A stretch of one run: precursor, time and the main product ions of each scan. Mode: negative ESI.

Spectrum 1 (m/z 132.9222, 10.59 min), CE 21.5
100.9321 / 8
115.9194 / 100
116.9197 / 4
132.9222 / 19

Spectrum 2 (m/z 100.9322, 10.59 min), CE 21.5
69.0087 / 9
69.0129 / 2
100.9322 / 100

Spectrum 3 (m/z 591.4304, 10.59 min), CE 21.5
257.2121 / 100
333.2099 / 9
591.4297 / 38

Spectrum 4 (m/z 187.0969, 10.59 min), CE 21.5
59.0126 / 2
97.9296 / 1
99.9246 / 2
113.9247 / 3
115.9192 / 2
125.0594 / 2
125.0959 / 50
142.8973 / 9
143.8977 / 15
158.8920 / 14
159.8930 / 20
187.0968 / 100

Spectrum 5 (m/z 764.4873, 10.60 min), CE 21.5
68.9656 / 30
84.9457 / 5
277.2172 / 63
279.2005 / 2
279.2330 / 99
279.2648 / 3
413.2096 / 4
415.2259 / 4
484.2472 / 2
486.2663 / 2
502.2575 / 5
504.2745 / 3
764.4878 / 100

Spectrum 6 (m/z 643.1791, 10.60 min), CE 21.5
53.0024 / 3
60.9046 / 3
89.0773 / 3
100.9319 / 18
115.9193 / 52
132.8994 / 3
158.9744 / 100
165.0453 / 4
385.3057 / 4
409.8647 / 3

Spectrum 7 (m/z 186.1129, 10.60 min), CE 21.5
58.9834 / 3
99.9241 / 4
125.0600 / 3
125.0959 / 63
127.8876 / 3
139.8887 / 5
141.9038 / 3
142.8969 / 12
158.8918 / 18
169.0856 / 3
186.1127 / 100

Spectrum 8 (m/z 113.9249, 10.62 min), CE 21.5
57.0330 / 2
68.9942 / 55
69.9976 / 51
97.9299 / 15
113.9249 / 100

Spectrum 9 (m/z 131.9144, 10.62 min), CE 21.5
99.9242 / 8
100.9322 / 6
115.9193 / 100

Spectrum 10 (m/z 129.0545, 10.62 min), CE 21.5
70.9884 / 100
84.9837 / 19
85.0279 / 92
99.9242 / 64
101.0228 / 47
118.0285 / 20
129.0540 / 34

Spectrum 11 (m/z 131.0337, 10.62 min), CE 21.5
85.0644 / 14
87.0437 / 40
98.9375 / 7
99.9245 / 37
113.0236 / 7
113.9249 / 100
131.0337 / 15

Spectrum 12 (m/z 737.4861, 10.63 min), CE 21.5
70.9318 / 9
70.9359 / 13
247.1711 / 6
248.1752 / 5
277.2173 / 68
278.2208 / 100
279.2237 / 74
280.2263 / 24
281.2487 / 10
282.2534 / 8
418.3774 / 5
476.2631 / 8
608.0527 / 5
737.4857 / 66

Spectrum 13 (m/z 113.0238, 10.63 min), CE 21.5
68.9942 / 100

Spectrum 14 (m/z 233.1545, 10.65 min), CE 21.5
54.9208 / 1
86.0933 / 1
96.9899 / 1
176.9413 / 1
188.9420 / 2
233.1541 / 100

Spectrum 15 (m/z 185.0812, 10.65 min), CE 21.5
72.9217 / 6
123.0805 / 15
125.0957 / 22
139.8882 / 7
140.8985 / 59
141.0909 / 88
156.8937 / 100
185.0815 / 47

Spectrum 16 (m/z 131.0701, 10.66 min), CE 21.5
70.0711 / 26
70.0755 / 26
85.0646 / 7
87.0437 / 33
98.9377 / 6
99.9243 / 48
113.9249 / 100
131.0702 / 31

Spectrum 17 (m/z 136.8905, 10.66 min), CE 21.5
93.0333 / 22
105.0677 / 3
114.8752 / 3
136.8905 / 100

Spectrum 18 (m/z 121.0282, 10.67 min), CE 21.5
70.8820 / 2
94.0280 / 3
102.9187 / 2
121.0282 / 100

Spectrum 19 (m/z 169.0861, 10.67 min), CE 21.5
71.0488 / 7
83.0488 / 5
85.9370 / 4
97.0644 / 6
108.9417 / 3
118.0075 / 3
123.0806 / 5
125.0594 / 9
125.0958 / 100
169.0861 / 41

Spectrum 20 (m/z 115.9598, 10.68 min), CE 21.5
99.9243 / 100
115.9622 / 5

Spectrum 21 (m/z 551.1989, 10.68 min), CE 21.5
64.0385 / 3
68.9942 / 10
112.9842 / 100

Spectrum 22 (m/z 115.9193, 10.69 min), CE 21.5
99.9243 / 12
115.9194 / 100

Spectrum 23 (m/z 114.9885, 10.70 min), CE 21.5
68.9942 / 21
97.9299 / 12
99.9243 / 100

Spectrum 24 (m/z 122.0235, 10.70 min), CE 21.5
50.0611 / 7
94.0284 / 30
95.0126 / 8
96.9926 / 6
122.0235 / 100

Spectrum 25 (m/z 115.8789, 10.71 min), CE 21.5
99.9243 / 100
115.8809 / 5

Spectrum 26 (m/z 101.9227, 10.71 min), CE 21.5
99.9243 / 100
101.9226 / 62

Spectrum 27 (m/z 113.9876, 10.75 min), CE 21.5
53.0812 / 2
59.0487 / 3
68.9942 / 100
69.9976 / 87
70.8972 / 10
97.9298 / 27
108.9428 / 2
113.9876 / 20

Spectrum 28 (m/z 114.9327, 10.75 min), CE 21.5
68.9942 / 16
97.9299 / 10
99.9244 / 71
114.9328 / 100

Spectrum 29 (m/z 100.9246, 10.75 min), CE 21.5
83.9294 / 2
100.9246 / 100

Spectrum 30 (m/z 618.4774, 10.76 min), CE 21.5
84.8759 / 1
144.0762 / 1
211.8349 / 1
433.9078 / 1
618.4775 / 100

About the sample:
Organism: Solanum lycopersicum
Instrument: Thermo Q Exactive Plus Orbitrap
Method: C30 reversed phase, negative mode
Treatment: hypoxia (48 h waterlogging)
Extract: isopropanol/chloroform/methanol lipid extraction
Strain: Moneymaker
Material: roots
Run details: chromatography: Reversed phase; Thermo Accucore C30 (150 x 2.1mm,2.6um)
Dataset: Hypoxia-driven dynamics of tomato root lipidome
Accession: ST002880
